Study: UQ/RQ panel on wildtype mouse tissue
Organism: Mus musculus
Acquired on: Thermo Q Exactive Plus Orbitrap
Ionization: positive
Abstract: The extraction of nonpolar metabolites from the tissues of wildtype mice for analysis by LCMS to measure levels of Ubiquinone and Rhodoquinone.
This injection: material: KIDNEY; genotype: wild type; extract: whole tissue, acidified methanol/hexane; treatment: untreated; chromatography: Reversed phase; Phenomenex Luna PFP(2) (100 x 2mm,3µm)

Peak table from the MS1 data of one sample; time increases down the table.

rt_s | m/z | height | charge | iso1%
585 | 862.984 | 3.6e4 | - | -
585 | 922.515 | 3.0e4 | - | -
585 | 931.472 | 2.6e4 | - | -
585 | 889.985 | 2.3e4 | - | -
585 | 918.978 | 2.2e4 | - | -
585 | 876.991 | 2.1e4 | - | -
585 | 846.454 | 5.8e4 | - | -
585 | 853.473 | 5.7e4 | 2 | 56
585 | 817.593 | 5.5e4 | - | -
585 | 905.464 | 5.2e4 | - | -
585 | 835.031 | 5.0e4 | 1 | 73
585 | 865.972 | 4.4e4 | - | -
585 | 805.024 | 3.8e4 | - | -
585 | 867.986 | 3.2e4 | - | -
585 | 855.975 | 3.0e4 | - | -
585 | 841.451 | 2.8e4 | - | -
585 | 883.984 | 2.8e4 | 1 | 84
585 | 809.005 | 2.6e4 | - | -
585 | 893.993 | 2.6e4 | - | -
585 | 900.753 | 2.4e4 | - | -
585 | 802.025 | 2.3e4 | 1 | 81
585 | 845.974 | 2.1e4 | - | -
585 | 976.458 | 2.1e4 | - | -
585 | 993.412 | 2.0e4 | - | -
585 | 612.861 | 1.9e4 | - | -
586 | 860.459 | 6.5e4 | - | -
586 | 730.572 | 6.2e4 | - | -
586 | 858.439 | 6.1e4 | - | -
586 | 736.581 | 5.6e4 | - | -
586 | 940.460 | 5.6e4 | - | -
586 | 827.462 | 4.9e4 | - | -
586 | 814.011 | 4.4e4 | 1 | 83
586 | 828.048 | 4.3e4 | - | -
586 | 806.261 | 4.3e4 | - | -
586 | 920.510 | 4.3e4 | - | -
586 | 802.462 | 4.2e4 | - | -
586 | 799.545 | 4.0e4 | - | -
586 | 831.563 | 3.6e4 | - | -
586 | 915.459 | 3.6e4 | - | -
586 | 759.436 | 3.4e4 | - | -
586 | 696.509 | 3.1e4 | - | -
586 | 821.581 | 3.1e4 | 1 | 75
586 | 726.525 | 2.7e4 | - | -
586 | 861.975 | 2.5e4 | - | -
586 | 706.400 | 2.4e4 | - | -
586 | 684.397 | 2.3e4 | - | -
586 | 890.998 | 2.3e4 | - | -
586 | 938.486 | 2.2e4 | - | -
586 | 608.367 | 2.1e4 | - | -
586 | 779.427 | 2.0e4 | - | -
586 | 602.200 | 2.0e4 | - | -
586 | 848.464 | 6.7e4 | - | -
586 | 850.473 | 6.0e4 | - | -
586 | 880.479 | 5.0e4 | - | -
586 | 699.403 | 4.7e4 | - | -
586 | 954.785 | 4.6e4 | - | -
586 | 855.451 | 3.7e4 | - | -
586 | 856.981 | 3.0e4 | - | -
586 | 977.492 | 3.0e4 | - | -
586 | 932.462 | 3.0e4 | - | -
586 | 852.975 | 2.9e4 | - | -
586 | 902.754 | 2.7e4 | - | -
586 | 877.981 | 2.7e4 | - | -
586 | 813.029 | 2.4e4 | - | -
586 | 827.038 | 2.3e4 | - | -
586 | 811.030 | 2.3e4 | - | -
586 | 837.998 | 2.2e4 | - | -
586 | 797.010 | 2.1e4 | - | -
586 | 800.029 | 2.0e4 | - | -
586 | 798.022 | 2.0e4 | - | -
586 | 603.201 | 1.7e4 | - | -
586 | 929.773 | 5.4e4 | - | -
586 | 815.556 | 5.3e4 | - | -
586 | 940.464 | 5.2e4 | - | -
586 | 923.482 | 4.1e4 | - | -
586 | 924.486 | 4.0e4 | - | -
586 | 919.501 | 3.5e4 | - | -
586 | 604.198 | 1.9e4 | - | -
586 | 917.467 | 4.2e4 | - | -
586 | 856.439 | 4.0e4 | - | -
586 | 806.984 | 2.9e4 | - | -
586 | 935.500 | 2.7e4 | - | -
586 | 792.999 | 2.2e4 | - | -
586 | 843.977 | 1.8e4 | - | -
586 | 732.551 | 4.8e4 | - | -
586 | 718.537 | 4.6e4 | 1 | 46
586 | 968.495 | 3.7e4 | - | -
586 | 933.543 | 3.6e4 | - | -
586 | 612.868 | 2.3e4 | - | -
586 | 826.032 | 2.0e4 | - | -
586 | 916.454 | 4.4e4 | - | -
586 | 731.590 | 3.9e4 | - | -
586 | 876.488 | 3.6e4 | - | -
586 | 844.455 | 3.5e4 | - | -
586 | 922.499 | 3.5e4 | - | -
586 | 818.018 | 2.7e4 | - | -
586 | 763.501 | 2.5e4 | - | -
586 | 859.432 | 6.6e4 | - | -
586 | 720.558 | 3.3e4 | - | -
586 | 836.029 | 2.7e4 | - | -
586 | 843.463 | 2.6e4 | - | -
586 | 747.569 | 2.5e4 | - | -
586 | 841.432 | 2.4e4 | - | -
587 | 701.562 | 6.5e4 | - | -
587 | 905.447 | 2.9e4 | - | -
587 | 967.472 | 2.6e4 | - | -
587 | 806.010 | 2.2e4 | - | -
587 | 795.015 | 1.9e4 | - | -
587 | 904.586 | 6.0e4 | - | -
587 | 862.431 | 4.8e4 | - | -
587 | 890.454 | 4.3e4 | - | -
587 | 757.558 | 4.0e4 | - | -
587 | 807.695 | 2.7e4 | - | -
587 | 673.481 | 2.4e4 | 1 | 51
587 | 806.881 | 3.7e4 | 1 | 44
587 | 849.471 | 3.5e4 | - | -
587 | 923.496 | 3.2e4 | - | -
587 | 834.028 | 2.0e4 | - | -
587 | 900.745 | 1.9e4 | - | -
587 | 689.417 | 1.8e4 | - | -
587 | 865.430 | 5.5e4 | - | -
587 | 892.482 | 4.7e4 | - | -
587 | 915.447 | 3.3e4 | - | -
587 | 602.522 | 2.8e4 | - | -
587 | 958.498 | 1.9e4 | - | -
587 | 685.389 | 1.8e4 | - | -
587 | 842.455 | 3.0e4 | - | -
587 | 716.531 | 2.9e4 | - | -
587 | 989.389 | 2.5e4 | - | -
587 | 805.547 | 2.4e4 | - | -
587 | 813.010 | 1.9e4 | - | -
587 | 860.436 | 4.8e4 | 1 | 75
587 | 839.566 | 4.5e4 | - | -
587 | 929.764 | 4.0e4 | - | -
587 | 831.582 | 3.3e4 | - | -
587 | 991.392 | 2.9e4 | 1 | 83
587 | 827.470 | 2.6e4 | - | -
587 | 975.409 | 2.3e4 | - | -
587 | 697.491 | 2.1e4 | - | -
588 | 605.548 | 5.5e4 | - | -
588 | 852.458 | 3.1e4 | - | -
588 | 764.747 | 2.9e4 | - | -
588 | 905.460 | 1.9e4 | - | -
588 | 725.526 | 3.7e4 | - | -
588 | 977.446 | 2.8e4 | 1 | 63
588 | 816.702 | 2.3e4 | - | -
588 | 931.451 | 2.3e4 | - | -
588 | 841.573 | 2.0e4 | - | -
588 | 803.465 | 1.7e4 | - | -
588 | 655.565 | 2.4e4 | 1 | 50
588 | 828.025 | 1.8e4 | - | -
588 | 862.417 | 5.6e4 | - | -
588 | 906.459 | 5.6e4 | - | -
588 | 842.435 | 3.1e4 | 1 | 73
588 | 606.554 | 2.3e4 | - | -
588 | 920.486 | 2.0e4 | - | -
588 | 611.539 | 1.9e4 | - | -
588 | 884.512 | 6.8e4 | - | -
588 | 815.561 | 5.6e4 | - | -
588 | 924.500 | 2.7e4 | - | -
588 | 903.463 | 2.4e4 | - | -
588 | 609.525 | 2.4e4 | - | -
588 | 914.464 | 2.2e4 | - | -
588 | 902.437 | 3.5e4 | - | -
588 | 716.530 | 2.6e4 | - | -
588 | 764.813 | 2.5e4 | - | -
588 | 863.420 | 3.9e4 | - | -
588 | 929.758 | 3.2e4 | - | -
588 | 871.451 | 2.4e4 | - | -
589 | 631.555 | 2.2e4 | - | -
589 | 840.436 | 1.7e4 | - | -
589 | 874.480 | 4.2e4 | - | -
589 | 939.475 | 3.7e4 | - | -
589 | 839.416 | 1.8e4 | - | -
589 | 905.585 | 5.4e4 | - | -
589 | 937.453 | 4.4e4 | - | -
589 | 890.463 | 3.7e4 | - | -
589 | 965.496 | 3.3e4 | - | -
589 | 892.475 | 3.3e4 | - | -
589 | 861.423 | 2.8e4 | - | -
589 | 946.486 | 3.2e4 | - | -
589 | 699.504 | 1.7e4 | - | -
590 | 823.435 | 1.7e4 | - | -
590 | 830.560 | 6.4e4 | - | -
590 | 838.427 | 2.5e4 | - | -
590 | 705.576 | 2.4e4 | - | -
590 | 946.316 | 1.9e4 | - | -
590 | 842.445 | 3.2e4 | - | -
590 | 858.435 | 5.9e4 | - | -
590 | 891.444 | 2.7e4 | - | -
590 | 884.509 | 6.1e4 | - | -
590 | 893.498 | 2.1e4 | - | -
590 | 763.500 | 1.8e4 | - | -
590 | 872.462 | 4.4e4 | - | -
590 | 846.456 | 2.3e4 | - | -
591 | 908.485 | 3.7e4 | - | -
591 | 881.463 | 3.4e4 | - | -
591 | 917.477 | 2.0e4 | - | -
591 | 843.459 | 1.9e4 | - | -
591 | 966.479 | 2.1e4 | 1 | 66
